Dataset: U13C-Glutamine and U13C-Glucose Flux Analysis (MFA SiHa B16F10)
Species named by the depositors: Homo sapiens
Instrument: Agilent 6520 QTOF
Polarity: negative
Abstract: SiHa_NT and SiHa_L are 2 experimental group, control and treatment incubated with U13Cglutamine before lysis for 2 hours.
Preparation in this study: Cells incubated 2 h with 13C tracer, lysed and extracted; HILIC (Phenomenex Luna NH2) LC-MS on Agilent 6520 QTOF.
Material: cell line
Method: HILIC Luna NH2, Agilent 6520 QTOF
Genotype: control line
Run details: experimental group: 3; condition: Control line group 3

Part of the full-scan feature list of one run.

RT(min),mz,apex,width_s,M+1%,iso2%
30.82,326.031,2.1e3,6,-,-
30.82,146.028,2.0e3,113,-,-
30.82,329.093,1.6e3,6,-,-
30.82,294.888,1.2e3,5,-,-
30.85,819.591,1.0e3,141,-,-
30.87,873.660,1.4e3,122,-,-
30.95,465.151,1.2e3,7,-,-
30.95,120.034,1.1e3,9,-,-
30.98,249.025,2.0e3,12,-,-
30.98,214.913,1.1e3,25,-,-
31.00,790.549,1.0e3,42,-,-
31.02,114.925,1.0e3,9,-,-
31.03,195.031,1.0e3,8,-,-
31.05,270.884,1.6e3,19,-,-
31.12,727.533,1.6e3,113,-,-
31.13,177.041,1.9e3,56,-,-
31.13,195.034,1.1e3,8,-,-
31.15,338.896,1.3e3,83,-,-
31.15,872.651,1.3e3,33,-,-
31.17,463.320,1.1e3,8,-,-
31.20,312.988,1.0e3,24,-,-
31.22,285.046,1.9e3,79,-,-
31.22,253.019,1.9e3,110,-,-
31.22,818.589,1.8e3,141,-,-
31.23,325.029,2.3e3,77,-,-
31.23,270.882,1.7e3,75,-,-
31.23,150.935,1.3e3,13,-,-
31.25,637.207,1.1e3,67,-,-
31.27,367.243,1.6e3,153,-,-
31.28,235.181,1.5e3,19,-,-
31.30,771.572,1.6e3,133,-,-
31.32,258.921,2.4e3,97,-,-
31.32,882.590,1.2e3,100,67,-
31.40,285.099,3.6e3,263,-,-
31.40,519.109,1.2e3,78,-,-
31.40,192.901,1.2e3,5,-,-
31.40,345.091,1.1e3,23,-,-
31.42,214.911,1.2e3,6,-,-
31.43,208.071,2.5e3,307,-,-
31.43,327.023,1.3e3,46,-,-
31.48,270.879,1.7e3,6,-,-
31.48,93.035,1.1e3,57,-,-
31.48,318.148,1.1e3,42,-,-
31.48,436.970,1.1e3,40,-,-
31.50,850.611,2.1e3,101,-,-
31.50,465.152,1.6e3,10,-,-
31.53,176.929,1.2e3,81,-,-
31.55,235.183,1.5e3,9,-,-
31.55,326.034,1.3e3,18,-,-
31.57,270.883,1.5e3,15,-,-
31.58,193.054,2.5e3,289,-,-
31.62,635.208,1.4e3,161,-,-
31.63,120.038,1.5e3,76,-,-
31.63,352.857,1.3e3,94,-,-
31.63,209.068,1.1e3,106,-,-
31.68,261.060,1.1e3,20,-,-
31.70,443.130,1.9e3,116,-,-
31.72,356.994,1.2e3,197,-,-
31.78,275.103,1.7e3,6,-,-
31.80,465.158,1.6e3,10,-,-
31.80,754.569,1.2e3,37,-,-
31.80,332.271,1.1e3,24,-,-
31.82,233.921,1.9e3,11,-,-
31.82,177.039,1.7e3,9,-,-
31.82,291.100,1.1e3,28,-,-
31.85,283.264,2.8e3,68,-,-
31.85,266.150,1.7e3,119,-,-
31.85,874.620,1.7e3,10,-,-
31.85,872.641,1.6e3,222,-,-
31.92,874.630,1.7e3,105,59,22
31.93,177.042,1.5e3,6,-,-
31.95,465.151,1.6e3,19,-,-
32.00,120.035,1.0e3,6,-,-
32.02,766.533,1.0e3,89,-,-
32.05,177.040,1.8e3,19,-,-
32.07,325.028,2.2e3,76,-,-
32.08,233.924,2.1e3,106,-,-
32.08,435.082,1.0e3,38,-,-
32.10,729.561,3.8e3,117,-,-
32.10,442.135,1.5e3,139,-,-
32.10,345.088,1.0e3,7,-,-
32.12,186.973,1.2e3,48,-,-
32.12,214.913,1.2e3,62,-,-
32.13,143.107,1.3e3,40,-,-
32.15,146.027,2.1e3,128,-,-
32.15,285.045,1.5e3,13,-,-
32.15,327.024,1.1e3,33,-,-
32.15,519.109,1.1e3,68,-,-
32.17,235.181,1.6e3,111,-,-
32.17,730.563,1.2e3,127,45,-
32.17,902.524,1.1e3,79,-,-
32.20,874.627,1.5e3,76,-,-
32.27,272.101,1.1e3,39,-,-
32.28,326.031,1.4e3,57,-,-
32.30,208.071,2.3e3,134,-,-
32.32,253.019,1.7e3,70,-,-
32.33,792.544,2.3e3,56,52,27
32.37,790.558,1.9e3,54,-,-
32.38,261.057,1.1e3,110,-,-
32.40,270.882,1.9e3,89,-,-
